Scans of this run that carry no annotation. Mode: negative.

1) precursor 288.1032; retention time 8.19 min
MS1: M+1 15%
61.9872 (999)

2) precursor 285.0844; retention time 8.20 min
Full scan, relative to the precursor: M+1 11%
61.9872 (999)

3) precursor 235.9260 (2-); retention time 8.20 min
103.9191 (999), 87.9241 (581), 146.9377 (398), 102.9476 (330), 88.9324 (155), 145.9296 (146), 106.9429 (132), 164.9303 (111), 190.9280 (103), 101.9399 (80), 105.9347 (78), 123.9459 (58), 90.9471 (56)

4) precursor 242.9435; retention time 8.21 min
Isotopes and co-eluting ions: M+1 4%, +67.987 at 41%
174.9554 (999), 146.9603 (683), 118.9656 (48)

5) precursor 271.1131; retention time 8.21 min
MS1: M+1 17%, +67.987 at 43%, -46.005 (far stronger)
225.1069 (999), 223.6236 (210), 94.3395 (177), 76.4335 (170), 60.6270 (169), 76.0091 (167)

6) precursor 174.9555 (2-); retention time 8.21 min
146.9603 (999), 118.9652 (195), 174.9555 (92)

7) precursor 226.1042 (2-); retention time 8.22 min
138.0386 (999), 137.0348 (663), 183.1043 (596), 153.0494 (476), 152.0454 (328), 208.0990 (117), 182.1012 (107), 153.0611 (77), 179.0290 (62), 152.0567 (60), 122.0239 (50), 123.0273 (42), 108.0400 (40)

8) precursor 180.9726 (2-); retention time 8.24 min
136.9827 (999), 112.9846 (804), 92.9927 (351), 180.9729 (251)

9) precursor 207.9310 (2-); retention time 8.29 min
103.9191 (999), 87.9242 (880), 179.9357 (256), 123.9453 (195), 104.9271 (165), 106.9424 (120), 105.9347 (109), 118.9429 (93), 55.1298 (49), 198.7529 (48), 95.6245 (47), 92.6240 (47)

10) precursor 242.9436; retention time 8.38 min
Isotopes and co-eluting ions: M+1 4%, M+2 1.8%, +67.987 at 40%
174.9555 (999), 146.9603 (679), 118.9652 (49)

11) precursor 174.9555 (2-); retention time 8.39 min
146.9603 (999), 118.9652 (205), 174.9554 (114)

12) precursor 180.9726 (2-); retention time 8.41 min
136.9827 (999), 112.9846 (739), 92.9928 (367), 180.9731 (205)

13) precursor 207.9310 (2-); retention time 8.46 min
103.9191 (999), 87.9242 (751), 179.9353 (210), 123.9456 (178), 105.9347 (122), 104.9270 (115), 106.9427 (101), 145.9302 (91), 118.9426 (84), 88.9320 (80), 219.3349 (79), 101.9399 (55), 60.8185 (41), 117.2659 (40)

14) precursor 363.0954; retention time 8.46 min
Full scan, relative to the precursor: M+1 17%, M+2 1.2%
61.9872 (999)

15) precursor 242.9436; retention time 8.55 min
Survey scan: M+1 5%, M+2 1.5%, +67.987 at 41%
174.9554 (999), 146.9603 (684), 118.9651 (44)

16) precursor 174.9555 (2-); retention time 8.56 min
146.9603 (999), 118.9652 (198), 174.9554 (105)

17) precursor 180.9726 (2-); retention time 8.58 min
136.9827 (999), 112.9846 (739), 92.9926 (361), 180.9730 (257)

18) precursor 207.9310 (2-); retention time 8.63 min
103.9192 (999), 87.9242 (899), 179.9358 (206), 104.9270 (150), 123.9451 (131), 106.9430 (84), 88.9320 (71), 145.9296 (71), 90.9479 (69), 118.9425 (68), 105.9353 (63), 219.0611 (60), 144.7753 (50), 219.0811 (49), 101.9403 (48), 93.1091 (42)

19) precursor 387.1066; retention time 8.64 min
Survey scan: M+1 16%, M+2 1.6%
234.0520 (999), 387.1068 (721), 98.0237 (204), 191.0454 (86), 137.0343 (85), 152.0457 (83)

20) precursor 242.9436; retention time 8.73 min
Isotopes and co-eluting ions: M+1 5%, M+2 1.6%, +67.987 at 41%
174.9554 (999), 146.9603 (667), 118.9653 (51)

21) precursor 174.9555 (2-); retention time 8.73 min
146.9603 (999), 118.9652 (205), 174.9554 (93)

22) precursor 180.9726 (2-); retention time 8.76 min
136.9826 (999), 112.9846 (744), 92.9928 (308), 180.9730 (231)

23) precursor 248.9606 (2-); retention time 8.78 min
112.9846 (999)

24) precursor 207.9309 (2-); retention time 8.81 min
103.9191 (999), 87.9242 (731), 179.9352 (284), 104.9267 (132), 123.9453 (124), 118.9426 (91), 88.9317 (76), 105.9346 (73), 106.9427 (62), 68.0295 (51), 93.7562 (50), 211.6878 (42), 68.2562 (42), 159.6495 (41), 148.6841 (41)

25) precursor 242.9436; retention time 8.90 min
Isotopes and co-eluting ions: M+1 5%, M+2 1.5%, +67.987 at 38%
174.9555 (999), 146.9603 (697), 118.9652 (55)

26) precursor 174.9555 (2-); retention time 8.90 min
146.9603 (999), 118.9652 (188), 174.9555 (107)

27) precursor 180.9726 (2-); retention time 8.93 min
136.9827 (999), 112.9846 (726), 92.9927 (345), 180.9732 (223)

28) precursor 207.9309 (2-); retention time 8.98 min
103.9192 (999), 87.9242 (759), 179.9360 (231), 123.9453 (151), 105.9349 (132), 104.9270 (112), 88.9323 (66), 106.9431 (55), 93.7927 (54), 72.8671 (54), 87.6563 (49), 71.1904 (49), 50.6681 (45), 57.7125 (43), 74.6698 (42)

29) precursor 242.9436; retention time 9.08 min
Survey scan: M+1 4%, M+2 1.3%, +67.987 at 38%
174.9555 (999), 146.9604 (660)

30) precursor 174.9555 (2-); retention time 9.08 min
146.9603 (999), 118.9653 (189), 174.9555 (99)

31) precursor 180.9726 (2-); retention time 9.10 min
136.9827 (999), 112.9845 (745), 92.9927 (399), 180.9728 (209)

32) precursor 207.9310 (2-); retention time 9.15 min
103.9191 (999), 87.9242 (820), 179.9354 (219), 104.9271 (172), 123.9455 (152), 105.9350 (105), 118.9428 (89), 106.9423 (88), 88.9318 (63), 219.5129 (61), 124.6706 (58), 132.6000 (56), 211.6553 (55), 83.6135 (51), 60.0119 (47), 98.9956 (47), 52.2021 (45)

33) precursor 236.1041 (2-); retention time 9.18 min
236.1040 (999), 137.0347 (582), 152.0456 (66), 193.0985 (65), 107.0364 (26)

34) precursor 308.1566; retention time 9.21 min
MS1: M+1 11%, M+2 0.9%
61.9872 (999)

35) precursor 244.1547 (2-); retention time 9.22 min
244.1543 (999), 137.0347 (279), 153.0518 (109), 201.1481 (34), 138.0410 (29), 122.0237 (24), 154.0698 (17), 200.1417 (16), 178.0252 (14), 107.0364 (13)

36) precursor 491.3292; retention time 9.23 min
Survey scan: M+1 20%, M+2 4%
245.1606 (999), 137.0343 (119), 153.0521 (50)

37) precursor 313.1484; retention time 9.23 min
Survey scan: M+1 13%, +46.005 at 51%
245.1604 (999), 137.0345 (116), 153.0512 (44)

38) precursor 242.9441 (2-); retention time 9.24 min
174.9554 (999), 146.9603 (674), 137.0347 (541), 153.0519 (214), 200.1413 (74), 118.9651 (62), 122.0237 (43), 138.0408 (42)

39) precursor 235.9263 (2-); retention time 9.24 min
103.9191 (999), 87.9242 (590), 146.9377 (496), 102.9477 (406), 88.9319 (179), 145.9300 (157), 106.9423 (154), 101.9398 (130), 164.9303 (113), 90.9473 (97), 137.0346 (97), 190.9280 (67), 104.9267 (65), 119.9562 (46), 108.8925 (42), 118.4504 (40)

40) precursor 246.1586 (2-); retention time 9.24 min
138.0387 (999), 137.0348 (915), 154.0561 (414), 153.0518 (371), 203.1579 (257), 202.1522 (137), 123.0272 (83), 155.0732 (83), 139.0443 (78), 122.0237 (71), 228.1544 (48), 151.0226 (44)

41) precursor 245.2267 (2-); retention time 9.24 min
137.0348 (999), 153.0520 (450), 202.1546 (106), 138.0410 (105), 122.0238 (66), 201.1483 (65), 154.0695 (63), 107.0365 (56), 150.0188 (46), 178.0253 (41)

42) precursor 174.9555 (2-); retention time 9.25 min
146.9603 (999), 118.9652 (225), 174.9554 (105)

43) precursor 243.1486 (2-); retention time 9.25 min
243.1481 (999), 137.0348 (287), 153.0519 (113), 200.1414 (33), 138.0411 (29), 122.0239 (20), 107.0364 (14), 199.1355 (12), 154.0695 (12), 178.0248 (12)

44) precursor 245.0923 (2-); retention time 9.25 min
137.0347 (999), 153.0519 (440), 202.1544 (142), 138.0410 (97), 201.1481 (84), 154.0694 (76), 122.0240 (76), 178.0249 (46), 107.0364 (43)

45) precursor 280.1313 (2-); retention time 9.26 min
244.1544 (999), 137.0350 (66), 153.0522 (41)

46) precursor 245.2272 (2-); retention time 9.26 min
137.0348 (999), 153.0518 (403), 202.1546 (152), 138.0409 (119), 154.0695 (69), 122.0238 (63), 178.0260 (60), 201.1480 (48)

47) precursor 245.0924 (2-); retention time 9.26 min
137.0347 (999), 153.0519 (417), 202.1544 (139), 138.0408 (94), 154.0693 (76), 201.1480 (74), 122.0242 (68), 107.0365 (45), 150.0191 (42), 178.0254 (40)

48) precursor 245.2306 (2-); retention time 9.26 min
137.0347 (999), 153.0519 (490), 202.1542 (155), 138.0410 (103), 122.0235 (78), 201.1481 (70), 154.0693 (64), 107.0364 (57), 178.0240 (49), 150.0190 (41)

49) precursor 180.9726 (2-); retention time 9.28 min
136.9827 (999), 112.9846 (654), 92.9927 (360), 180.9729 (210)

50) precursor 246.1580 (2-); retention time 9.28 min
138.0386 (999), 137.0348 (909), 154.0561 (409), 153.0518 (332), 203.1578 (239), 202.1515 (118), 139.0444 (87), 155.0731 (86), 122.0241 (62), 108.0393 (56), 123.0272 (49), 151.0226 (42), 228.1536 (42)

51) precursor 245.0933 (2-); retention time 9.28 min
137.0347 (999), 153.0519 (478), 202.1545 (165), 138.0410 (92), 201.1482 (81), 122.0236 (80), 154.0700 (75), 107.0362 (45)

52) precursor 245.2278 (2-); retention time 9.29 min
137.0347 (999), 153.0518 (430), 202.1542 (146), 138.0407 (77), 122.0236 (75), 154.0693 (64), 201.1483 (58), 178.0258 (40)

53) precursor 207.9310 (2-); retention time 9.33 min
103.9192 (999), 87.9242 (807), 179.9362 (246), 105.9346 (139), 123.9452 (129), 104.9269 (106), 88.9318 (79), 118.9424 (73), 145.9306 (55), 133.9016 (50), 181.1978 (44), 87.3453 (44)

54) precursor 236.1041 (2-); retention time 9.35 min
236.1039 (999), 137.0348 (272), 152.0458 (186), 193.0976 (55), 122.0235 (28), 151.0507 (25), 218.0943 (14), 178.0242 (14), 94.4355 (11), 116.5888 (11)

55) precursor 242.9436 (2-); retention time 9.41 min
174.9554 (999), 146.9603 (679), 118.9651 (52)

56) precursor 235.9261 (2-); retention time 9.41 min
103.9191 (999), 87.9242 (581), 146.9379 (471), 102.9477 (381), 88.9318 (187), 145.9299 (155), 164.9304 (145), 101.9399 (139), 106.9428 (125), 190.9279 (108), 90.9479 (85), 123.9455 (83), 104.9272 (77), 182.9406 (50), 105.9350 (48), 66.1143 (47), 70.3863 (41), 159.3154 (40), 108.8109 (40)

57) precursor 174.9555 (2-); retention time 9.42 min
146.9603 (999), 118.9652 (215), 174.9555 (104)

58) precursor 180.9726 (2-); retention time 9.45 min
136.9827 (999), 112.9846 (734), 92.9927 (384), 180.9729 (249)

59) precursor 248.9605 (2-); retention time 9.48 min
112.9846 (999)

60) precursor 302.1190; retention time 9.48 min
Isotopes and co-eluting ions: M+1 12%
61.9872 (999)

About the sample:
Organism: Homo sapiens
Acquired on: Thermo Q Exactive HF hybrid Orbitrap
Preparation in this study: Stool homogenized in methanol with deuterated SCFA internal standards, derivatized, reversed-phase C18 (BEH, 1.7 um) LC, Q Exactive HF negative mode targeted PRM, quantified against a null-matrix standard curve.
Time: mid-childhood
Material: stool
Clinical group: no peanut allergy
Method: reversed phase C18, negative mode, targeted PRM, derivatized SCFA
Sample: chromatography: Reversed phase; Acquity BEH C18 (150 x 2mm, 1.7um)
Project: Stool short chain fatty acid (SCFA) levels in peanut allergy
